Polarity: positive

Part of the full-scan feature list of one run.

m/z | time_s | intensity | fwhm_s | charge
1019.233 | 293 | 1.3e2 | 4 | -
665.131 | 293 | 1.3e2 | 5 | -
383.113 | 293 | 1.2e2 | 6 | -
1061.133 | 293 | 1.1e2 | 5 | -
331.114 | 293 | 1.1e2 | 7 | -
1073.163 | 293 | 1.0e2 | 4 | -
1076.660 | 293 | 6.8e1 | 6 | -
663.119 | 293 | 6.8e1 | 6 | -
147.045 | 293 | 6.4e1 | 4 | -
275.055 | 293 | 6.2e1 | 8 | -
766.096 | 293 | 6.1e1 | 7 | -
808.052 | 293 | 4.5e1 | 7 | -
1059.129 | 293 | 4.3e1 | 4 | -
384.109 | 293 | 3.4e1 | 7 | -
525.082 | 293 | 3.1e1 | 5 | -
815.153 | 294 | 5.9e2 | 5 | 1
436.177 | 294 | 4.2e2 | 4 | -
394.039 | 294 | 2.8e2 | 5 | -
353.013 | 294 | 1.9e2 | 7 | -
438.030 | 294 | 1.6e2 | 7 | -
813.149 | 294 | 1.4e2 | 3 | -
1063.143 | 294 | 7.2e1 | 7 | -
737.084 | 297 | 2.4e3 | 4 | 1
397.003 | 297 | 7.2e2 | 3 | 1
735.081 | 297 | 4.6e2 | 7 | -
358.111 | 297 | 4.5e2 | 6 | -
730.081 | 297 | 3.5e2 | 6 | 1
734.078 | 297 | 3.2e2 | 5 | -
339.067 | 297 | 2.1e2 | 8 | -
435.024 | 297 | 1.5e2 | 5 | -
733.097 | 297 | 5.9e1 | 8 | -
705.136 | 297 | 4.9e1 | 7 | -
1205.041 | 297 | 4.5e1 | 7 | -
914.107 | 298 | 4.0e2 | 3 | -
916.104 | 298 | 2.2e2 | 3 | -
721.064 | 298 | 9.6e1 | 10 | -
574.032 | 299 | 4.6e3 | 4 | 1
751.062 | 299 | 1.4e3 | 3 | 1
355.062 | 299 | 6.0e2 | 4 | 1
179.040 | 299 | 5.3e2 | 5 | -
578.028 | 299 | 5.0e2 | 4 | -
749.059 | 299 | 3.2e2 | 3 | -
572.030 | 299 | 2.8e2 | 4 | -
571.025 | 299 | 2.7e2 | 4 | -
116.036 | 299 | 2.3e2 | 5 | -
118.069 | 299 | 1.7e2 | 5 | -
750.052 | 299 | 1.7e2 | 4 | -
144.049 | 299 | 1.3e2 | 4 | -
502.957 | 299 | 1.3e2 | 4 | -
972.035 | 299 | 4.1e1 | 4 | -
746.068 | 299 | 3.8e1 | 5 | -
206.990 | 300 | 7.0e2 | 4 | -
456.987 | 300 | 6.7e2 | 4 | -
499.978 | 300 | 4.3e2 | 5 | -
458.982 | 300 | 3.9e2 | 5 | -
119.052 | 300 | 3.7e2 | 5 | -
279.961 | 300 | 3.6e2 | 5 | -
207.993 | 300 | 2.7e2 | 3 | -
200.019 | 300 | 2.5e2 | 4 | -
467.997 | 300 | 2.0e2 | 4 | -
281.956 | 300 | 1.9e2 | 4 | 1
322.955 | 300 | 1.8e2 | 6 | -
204.993 | 300 | 1.2e2 | 4 | -
184.046 | 300 | 1.0e2 | 4 | -
277.959 | 300 | 8.1e1 | 5 | -
160.025 | 300 | 5.3e1 | 4 | -
115.040 | 301 | 1.8e2 | 6 | -
235.974 | 301 | 7.8e1 | 7 | -
137.994 | 301 | 5.9e1 | 6 | -
163.949 | 301 | 4.2e1 | 8 | -
161.952 | 302 | 9.9e1 | 6 | -
146.998 | 302 | 4.5e1 | 9 | -
469.124 | 303 | 1.8e2 | 4 | -
207.064 | 304 | 2.5e2 | 12 | -
394.040 | 305 | 4.9e1 | 11 | -
140.991 | 305 | 4.1e1 | 7 | -
445.163 | 305 | 2.7e1 | 5 | -
559.198 | 306 | 4.4e1 | 4 | -
397.016 | 309 | 5.0e1 | 12 | -
415.130 | 309 | 3.4e1 | 9 | -
154.968 | 310 | 3.7e1 | 29 | -
105.033 | 313 | 5.7e1 | 4 | -
138.979 | 314 | 5.7e1 | 23 | -
186.966 | 315 | 5.9e1 | 16 | -
678.295 | 315 | 4.5e1 | 6 | -
481.189 | 317 | 8.4e1 | 5 | -
335.059 | 317 | 7.0e1 | 6 | -
537.108 | 317 | 6.3e1 | 19 | -
140.994 | 317 | 4.6e1 | 14 | -
799.303 | 318 | 7.8e1 | 4 | -
317.047 | 318 | 3.0e1 | 9 | -
111.017 | 320 | 4.1e1 | 4 | -
231.047 | 320 | 2.8e1 | 12 | -
184.986 | 321 | 5.5e1 | 19 | -
137.965 | 321 | 4.1e1 | 40 | -
443.131 | 323 | 3.5e1 | 7 | 1
415.137 | 324 | 2.4e2 | 5 | -
575.172 | 324 | 1.8e2 | 3 | -
615.127 | 324 | 4.3e1 | 5 | -
383.118 | 324 | 2.9e1 | 6 | -
